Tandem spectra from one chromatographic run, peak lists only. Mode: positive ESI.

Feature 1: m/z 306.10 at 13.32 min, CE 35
[146.02,1000] [144.07,276] [145.20,159]

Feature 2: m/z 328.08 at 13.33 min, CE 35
[310.25,1000] [149.02,544] [309.33,411] [282.07,322] [318.37,287] [322.07,262] [311.12,246] [319.23,200] [283.45,147] [292.77,141]
[300.26,137] [182.14,108] [264.19,108] [166.18,103] [253.09,97] [213.14,90] [304.75,85] [305.56,83] [269.39,81] [289.84,80]
[292.02,75] [239.23,74] [284.18,72] [243.38,69] [297.14,69] [131.10,65] [308.60,62] [270.51,59] [201.13,57] [316.02,56]
[178.23,56] [274.30,55] [263.55,55] [286.30,54] [319.88,53] [312.66,52]

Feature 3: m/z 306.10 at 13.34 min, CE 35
[144.09,1000] [145.16,58]

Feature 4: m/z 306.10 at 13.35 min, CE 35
[145.03,1000] [144.00,885] [164.13,73]

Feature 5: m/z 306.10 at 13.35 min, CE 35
[146.06,1000] [144.04,304] [145.11,141]

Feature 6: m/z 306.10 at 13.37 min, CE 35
[144.05,1000] [145.04,61]

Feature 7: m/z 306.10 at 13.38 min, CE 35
[145.05,1000] [144.04,984] [164.09,72]

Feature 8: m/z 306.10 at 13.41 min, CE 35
[144.05,1000] [145.05,63]

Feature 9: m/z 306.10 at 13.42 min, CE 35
[145.06,1000] [144.05,940] [261.17,76] [164.19,57] [289.13,35]

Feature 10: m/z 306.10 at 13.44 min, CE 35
[144.02,1000] [145.06,65] [261.16,35]

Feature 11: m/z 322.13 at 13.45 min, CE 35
[160.06,1000] [304.24,74] [142.07,41] [144.13,38]

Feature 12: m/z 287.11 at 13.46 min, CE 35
[269.15,1000] [270.11,585] [241.11,484] [278.14,457] [255.14,432] [259.16,266] [242.25,185] [272.37,182] [185.03,179] [227.26,177]
[125.11,174] [203.19,172] [268.35,171] [187.11,157] [271.21,144] [264.67,139] [175.25,137] [278.85,130] [155.13,127] [237.11,126]
[228.36,126] [244.29,124] [243.22,122] [263.87,121] [258.25,118] [257.13,114] [246.04,112] [224.24,98] [223.03,92] [230.84,91]
[245.09,91] [273.30,87] [225.15,82] [180.22,77] [215.24,76] [158.17,75]

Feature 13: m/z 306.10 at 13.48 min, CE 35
[143.99,1000] [261.10,184] [145.05,68] [287.15,42] [278.69,38]

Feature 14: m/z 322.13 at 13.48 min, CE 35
[160.09,1000] [304.21,64] [144.17,43] [142.05,39]

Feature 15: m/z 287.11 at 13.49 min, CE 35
[269.13,1000] [185.08,415] [241.14,393] [270.09,387] [277.99,361] [255.15,237] [227.14,214] [245.18,199] [259.27,195] [278.82,192]
[235.54,177] [257.21,175] [263.90,170] [202.93,161] [271.20,154] [272.36,145] [215.09,144] [243.31,124] [125.09,117] [273.38,116]
[242.15,114] [224.20,111] [234.31,110] [155.16,92] [228.33,88] [153.18,80] [268.34,80] [187.20,80] [256.30,79] [198.00,79]
[112.99,78] [236.28,78] [230.38,73] [131.19,71] [178.94,66] [175.18,64]

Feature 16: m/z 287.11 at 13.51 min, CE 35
[270.25,1000] [269.14,461] [268.09,255] [154.06,196] [153.07,179] [278.82,169] [277.07,131] [181.06,115] [255.19,114] [185.09,108]
[124.11,100] [241.21,99] [271.12,97] [259.14,91] [245.20,90] [272.07,84] [277.73,81] [240.20,77] [258.19,74] [242.24,65]
[155.00,62] [226.02,58] [179.11,57] [252.12,55] [211.09,53] [175.07,53] [265.86,52] [274.76,46] [246.23,45] [167.08,44]
[187.12,43] [266.83,42] [113.09,42] [273.17,38] [244.09,38] [256.16,37]

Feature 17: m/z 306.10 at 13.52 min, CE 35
[144.01,1000]

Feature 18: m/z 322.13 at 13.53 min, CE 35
[160.07,1000] [219.93,248] [304.12,156] [275.92,116] [262.20,115] [305.26,110] [243.89,85] [142.12,55] [198.00,54] [144.12,46]
[261.50,38] [215.94,34] [313.45,32] [279.81,31]

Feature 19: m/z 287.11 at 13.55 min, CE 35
[270.27,1000] [269.16,685] [154.16,361] [153.08,291] [185.06,246] [268.27,243] [242.31,190] [203.17,172] [244.94,142] [259.33,121]
[187.13,120] [240.16,118] [255.42,109] [155.20,101] [256.43,94] [243.68,82] [124.22,77] [241.32,75] [226.17,74] [235.29,72]
[277.96,69] [271.14,67] [267.59,67] [125.09,62] [278.65,61] [175.12,60] [227.10,60] [277.16,59] [202.54,57] [234.58,56]
[171.12,53] [246.06,53] [213.46,48] [197.22,48] [225.37,47] [280.46,44]

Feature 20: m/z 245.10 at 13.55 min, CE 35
[214.53,1000] [227.19,991] [228.13,433] [185.26,251] [235.65,243] [215.29,229] [212.61,208] [198.95,202] [193.41,146] [229.76,136]
[205.37,136] [217.06,125] [226.31,117] [224.20,114] [209.15,112] [113.06,107] [203.16,104] [148.96,95] [199.76,91] [239.29,91]
[167.17,89] [115.07,82] [194.06,79] [127.06,77] [157.17,76] [230.82,74] [175.37,74] [201.16,69] [171.10,59] [158.25,57]
[143.15,57] [179.07,56] [222.14,56] [161.19,54] [202.19,52] [159.17,52]

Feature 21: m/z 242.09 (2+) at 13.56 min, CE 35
[212.07,1000] [191.11,360] [221.02,78] [203.08,63] [181.98,37] [161.04,33]

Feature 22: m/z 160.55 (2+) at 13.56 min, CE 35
[139.58,1000] [142.02,352] [143.06,320] [148.31,320] [133.10,223] [98.99,182] [116.03,160] [99.92,145] [130.34,131] [101.01,121]
[132.18,114] [151.21,99] [97.92,99] [113.98,97] [119.02,96] [118.04,88] [117.06,83] [138.50,74] [131.13,69] [144.15,66]
[105.13,64] [169.04,63] [174.91,63] [152.15,63] [115.01,60] [137.20,49] [121.41,46] [85.01,45] [218.07,43] [96.95,43]
[112.23,36] [102.07,33] [278.00,32] [145.17,32] [119.97,30]

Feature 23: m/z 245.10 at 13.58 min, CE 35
[214.08,1000] [227.17,687] [226.28,457] [193.12,250] [216.29,237] [228.31,217] [185.08,192] [192.47,178] [235.49,166] [198.23,159]
[222.86,128] [201.39,120] [236.38,115] [186.13,97] [199.16,95] [175.20,94] [203.14,91] [205.14,90] [200.16,83] [212.85,80]
[187.33,75] [222.11,70] [113.04,65] [169.25,63] [158.13,60] [225.20,58] [217.21,56] [177.19,56] [230.11,56] [191.35,55]
[115.02,53] [195.22,52] [207.81,50] [229.18,47] [188.39,47] [183.47,44]

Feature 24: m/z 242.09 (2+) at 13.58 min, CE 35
[212.11,1000] [191.08,315] [220.95,63] [203.14,61] [182.08,38]

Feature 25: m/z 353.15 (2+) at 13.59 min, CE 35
[242.27,1000]

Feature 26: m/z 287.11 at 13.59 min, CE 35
[269.12,1000] [185.09,736] [255.21,528] [270.20,385] [203.22,357] [155.07,339] [278.42,324] [259.10,309] [124.99,245] [272.79,231]
[153.14,226] [241.16,194] [277.74,192] [230.06,190] [227.24,190] [187.17,184] [245.32,182] [212.19,150] [235.48,146] [256.64,133]
[242.48,118] [154.20,117] [244.55,109] [257.42,109] [243.27,105] [251.09,100] [229.24,98] [213.39,96] [224.25,88] [197.13,82]
[226.62,79] [209.15,78] [266.23,78] [159.01,75] [161.12,73] [263.87,73]

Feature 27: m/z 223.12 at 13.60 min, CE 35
[162.88,1000] [145.05,155] [205.04,85] [207.11,37] [131.03,31]

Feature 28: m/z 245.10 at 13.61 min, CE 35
[213.87,1000] [193.09,442] [227.25,378] [226.23,300] [228.30,272] [214.94,209] [198.03,206] [223.23,157] [120.02,154] [204.65,147]
[203.14,141] [205.38,137] [235.74,128] [221.84,119] [163.06,109] [185.14,104] [225.40,103] [186.24,97] [170.38,88] [216.14,80]
[167.17,79] [184.26,77] [177.45,70] [195.12,68] [200.04,66] [217.23,56] [195.86,55] [202.20,50] [86.99,46] [209.18,46]
[168.20,43] [157.90,43] [149.06,41] [229.26,41] [199.16,40] [176.16,39]

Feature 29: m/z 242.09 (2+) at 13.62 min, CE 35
[212.12,1000] [191.05,306] [203.08,62] [221.18,53] [182.01,36]

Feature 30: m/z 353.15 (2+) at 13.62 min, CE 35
[242.26,1000]

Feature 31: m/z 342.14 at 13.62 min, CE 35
[180.12,1000]

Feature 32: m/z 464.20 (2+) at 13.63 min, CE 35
[353.09,1000] [242.16,76] [171.19,64]

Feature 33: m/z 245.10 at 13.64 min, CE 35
[213.95,1000] [227.10,812] [228.14,606] [216.14,404] [192.87,343] [226.12,303] [229.07,246] [213.09,222] [185.20,202] [215.07,181]
[186.04,170] [200.16,140] [235.05,125] [199.17,125] [113.10,114] [235.98,113] [205.06,112] [236.68,105] [187.14,101] [168.15,97]
[222.80,94] [183.78,93] [202.00,93] [198.01,92] [203.16,92] [233.54,89] [175.08,88] [115.17,87] [201.00,83] [211.44,83]
[167.26,82] [217.28,77] [169.26,75] [204.07,72] [222.16,65] [193.73,61]

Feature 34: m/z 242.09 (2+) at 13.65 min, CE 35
[212.15,1000] [191.12,281] [203.12,67] [220.96,67] [182.10,36] [161.03,34]

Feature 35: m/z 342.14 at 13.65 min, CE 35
[180.17,1000]

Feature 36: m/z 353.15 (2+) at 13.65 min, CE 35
[242.15,1000] [329.05,73] [311.21,48]

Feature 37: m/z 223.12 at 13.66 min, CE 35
[162.94,1000] [144.99,165] [205.14,151] [207.09,89] [182.03,75] [177.01,50] [206.04,49] [195.20,42] [213.88,31]

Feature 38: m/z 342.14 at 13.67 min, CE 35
[180.14,1000] [181.19,49]

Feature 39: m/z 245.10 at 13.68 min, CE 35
[227.09,1000] [228.24,584] [185.14,313] [217.10,204] [193.83,177] [199.12,173] [113.05,157] [235.65,146] [222.45,135] [115.11,120]
[175.14,120] [209.19,107] [204.05,105] [214.56,96] [158.14,90] [189.11,86] [236.33,84] [201.23,79] [224.44,74] [167.11,74]
[203.21,73] [182.26,70] [211.08,65] [216.16,64] [186.12,62] [231.76,60] [187.15,57] [215.19,57] [193.03,52] [223.69,48]
[183.26,46] [116.04,45] [171.16,42] [155.17,41] [234.49,39] [230.27,34]

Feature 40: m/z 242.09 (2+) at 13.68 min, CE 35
[212.15,1000] [191.14,282] [203.12,58] [221.09,50] [182.10,40] [161.08,37]

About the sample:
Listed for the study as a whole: Medicago truncatula, blank sample
Acquired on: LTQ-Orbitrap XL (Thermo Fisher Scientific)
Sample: cultivar: Jemalong A17; treatment: 34S-labeled; organism: Medicago truncatula
Title: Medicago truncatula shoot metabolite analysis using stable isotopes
